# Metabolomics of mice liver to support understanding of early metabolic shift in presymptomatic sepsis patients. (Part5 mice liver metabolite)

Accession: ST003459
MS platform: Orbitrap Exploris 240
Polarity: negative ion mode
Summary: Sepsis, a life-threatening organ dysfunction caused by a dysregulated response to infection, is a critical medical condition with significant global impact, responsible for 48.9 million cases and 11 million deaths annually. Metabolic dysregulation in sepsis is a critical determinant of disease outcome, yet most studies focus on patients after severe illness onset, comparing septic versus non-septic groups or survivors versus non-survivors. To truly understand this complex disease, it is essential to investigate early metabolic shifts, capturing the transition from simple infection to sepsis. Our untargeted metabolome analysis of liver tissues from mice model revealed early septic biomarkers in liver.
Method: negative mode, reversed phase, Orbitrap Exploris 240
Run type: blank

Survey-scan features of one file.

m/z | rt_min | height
260.902 | 12.77 | 3.0e4
519.778 | 12.79 | 4.2e4
553.876 | 12.79 | 3.5e4
218.868 | 12.79 | 3.4e4
232.840 | 12.79 | 3.0e4
452.923 | 12.80 | 4.2e4
778.711 | 12.81 | 3.5e4
624.755 | 12.81 | 3.5e4
594.838 | 12.81 | 3.3e4
340.203 | 12.81 | 3.2e4
306.859 | 12.81 | 2.7e4
541.823 | 12.81 | 2.6e4
214.880 | 12.81 | 2.6e4
455.787 | 12.82 | 3.3e4
123.911 | 12.82 | 2.7e4
100.953 | 12.82 | 2.6e4
136.872 | 12.82 | 2.3e4
304.915 | 12.83 | 4.3e4
579.813 | 12.83 | 3.4e4
327.906 | 12.83 | 2.7e4
408.842 | 12.83 | 2.6e4
319.890 | 12.84 | 3.7e4
212.921 | 12.85 | 5.8e4
132.923 | 12.85 | 5.0e4
86.947 | 12.85 | 4.8e4
251.915 | 12.85 | 4.1e4
418.846 | 12.85 | 4.1e4
136.892 | 12.85 | 3.4e4
344.864 | 12.85 | 3.0e4
227.887 | 12.85 | 2.6e4
274.960 | 12.86 | 3.7e4
290.890 | 12.86 | 3.3e4
333.865 | 12.86 | 3.2e4
324.908 | 12.86 | 2.8e4
343.893 | 12.86 | 2.7e4
610.810 | 12.87 | 5.0e4
598.854 | 12.87 | 4.3e4
204.974 | 12.87 | 3.9e4
157.863 | 12.87 | 3.7e4
236.879 | 12.87 | 3.6e4
330.899 | 12.87 | 2.6e4
214.926 | 12.87 | 2.6e4
130.940 | 12.87 | 2.5e4
358.841 | 12.88 | 4.6e4
407.879 | 12.88 | 3.4e4
261.881 | 12.88 | 3.1e4
141.868 | 12.88 | 2.9e4
159.860 | 12.88 | 2.7e4
342.854 | 12.90 | 4.5e4
348.839 | 12.90 | 2.6e4
299.824 | 12.90 | 2.4e4
754.740 | 12.91 | 3.9e4
669.749 | 12.91 | 3.3e4
591.763 | 12.91 | 3.3e4
244.884 | 12.91 | 3.2e4
209.919 | 12.92 | 4.6e4
146.884 | 12.92 | 4.0e4
544.819 | 12.92 | 3.7e4
641.777 | 12.92 | 3.3e4
221.842 | 12.92 | 3.1e4
102.934 | 12.93 | 8.6e4
294.880 | 12.93 | 3.8e4
766.695 | 12.93 | 3.2e4
500.784 | 12.93 | 3.2e4
147.935 | 12.93 | 3.0e4
191.946 | 12.93 | 2.8e4
340.203 | 12.93 | 2.6e4
493.820 | 12.93 | 2.5e4
417.849 | 12.93 | 2.5e4
89.941 | 12.94 | 4.4e4
556.720 | 12.94 | 3.6e4
199.894 | 12.94 | 3.1e4
262.858 | 12.94 | 2.7e4
790.694 | 12.95 | 3.4e4
166.921 | 12.95 | 3.2e4
173.876 | 12.95 | 2.8e4
594.839 | 12.95 | 2.5e4
290.890 | 12.96 | 4.2e4
582.881 | 12.96 | 3.6e4
186.853 | 12.96 | 3.6e4
231.871 | 12.96 | 3.5e4
654.721 | 12.96 | 3.5e4
168.836 | 12.96 | 2.8e4
321.872 | 12.96 | 2.8e4
192.890 | 12.96 | 2.7e4
228.897 | 12.96 | 2.7e4
187.873 | 12.96 | 2.5e4
197.924 | 12.96 | 2.4e4
450.842 | 12.97 | 3.5e4
336.846 | 12.97 | 2.7e4
284.878 | 12.97 | 2.7e4
384.874 | 12.98 | 4.7e4
367.877 | 12.98 | 3.3e4
330.899 | 12.98 | 2.7e4
126.905 | 12.98 | 2.4e4
456.132 | 12.99 | 6.6e4
390.873 | 12.99 | 3.7e4
266.896 | 12.99 | 3.5e4
292.883 | 12.99 | 3.5e4
611.717 | 12.99 | 3.4e4
155.897 | 12.99 | 3.3e4
101.981 | 12.99 | 3.0e4
128.871 | 12.99 | 2.9e4
159.887 | 12.99 | 2.6e4
454.135 | 13.00 | 9.4e4
464.164 | 13.00 | 8.1e4
224.909 | 13.00 | 4.3e4
156.895 | 13.00 | 4.1e4
182.902 | 13.00 | 4.1e4
187.097 | 13.00 | 3.5e4
181.907 | 13.00 | 3.4e4
202.929 | 13.00 | 2.9e4
102.933 | 13.02 | 6.7e4
86.947 | 13.02 | 4.2e4
477.141 | 13.02 | 3.7e4
230.905 | 13.02 | 3.6e4
418.846 | 13.02 | 3.3e4
234.932 | 13.02 | 2.7e4
327.906 | 13.03 | 4.1e4
518.831 | 13.03 | 3.9e4
130.984 | 13.03 | 3.0e4
228.897 | 13.03 | 2.9e4
328.891 | 13.03 | 2.4e4
722.793 | 13.04 | 4.0e4
790.695 | 13.04 | 3.5e4
131.944 | 13.04 | 3.3e4
324.846 | 13.04 | 2.6e4
297.925 | 13.05 | 3.7e4
525.771 | 13.05 | 3.6e4
136.872 | 13.05 | 3.3e4
493.819 | 13.05 | 3.1e4
306.924 | 13.05 | 3.0e4
274.960 | 13.06 | 3.9e4
237.959 | 13.06 | 3.1e4
667.704 | 13.06 | 3.0e4
270.971 | 13.07 | 4.9e4
236.920 | 13.07 | 2.6e4
536.212 | 13.07 | 2.6e4
256.868 | 13.08 | 4.3e4
778.711 | 13.08 | 4.1e4
679.705 | 13.08 | 3.3e4
187.889 | 13.09 | 4.0e4
278.890 | 13.09 | 3.4e4
414.851 | 13.09 | 2.8e4
576.863 | 13.10 | 5.0e4
142.929 | 13.10 | 4.6e4
259.872 | 13.10 | 4.5e4
235.827 | 13.10 | 4.5e4
312.837 | 13.10 | 4.4e4
174.952 | 13.10 | 3.6e4
157.863 | 13.10 | 3.3e4
135.895 | 13.10 | 2.8e4
176.875 | 13.10 | 2.7e4
263.866 | 13.11 | 4.8e4
489.826 | 13.11 | 4.2e4
417.849 | 13.11 | 4.0e4
357.922 | 13.11 | 4.0e4
325.907 | 13.11 | 3.4e4
673.706 | 13.11 | 3.1e4
644.850 | 13.11 | 2.8e4
468.816 | 13.13 | 3.5e4
522.776 | 13.13 | 3.2e4
147.939 | 13.13 | 2.8e4
257.906 | 13.13 | 2.8e4
186.853 | 13.13 | 2.7e4
203.074 | 13.13 | 2.6e4
619.767 | 13.14 | 4.5e4
321.872 | 13.14 | 3.8e4
101.981 | 13.14 | 3.6e4
154.974 | 13.14 | 3.5e4
669.749 | 13.14 | 3.0e4
355.849 | 13.14 | 2.8e4
343.893 | 13.14 | 2.7e4
340.203 | 13.14 | 2.6e4
495.791 | 13.14 | 2.6e4
141.936 | 13.15 | 3.2e4
544.819 | 13.16 | 3.5e4
187.873 | 13.16 | 3.2e4
86.947 | 13.16 | 3.2e4
148.939 | 13.16 | 3.1e4
538.802 | 13.16 | 2.9e4
591.763 | 13.16 | 2.6e4
793.691 | 13.17 | 4.6e4
517.779 | 13.17 | 4.5e4
172.893 | 13.17 | 3.2e4
256.921 | 13.17 | 3.1e4
488.779 | 13.17 | 2.4e4
318.798 | 13.18 | 2.9e4
463.890 | 13.19 | 4.0e4
231.871 | 13.19 | 3.7e4
594.838 | 13.19 | 3.7e4
306.859 | 13.19 | 3.2e4
582.881 | 13.19 | 3.1e4
199.887 | 13.19 | 3.0e4
236.879 | 13.19 | 2.9e4
199.894 | 13.19 | 2.9e4
481.793 | 13.19 | 2.8e4
234.932 | 13.19 | 2.7e4
512.829 | 13.19 | 2.5e4
262.859 | 13.20 | 3.4e4
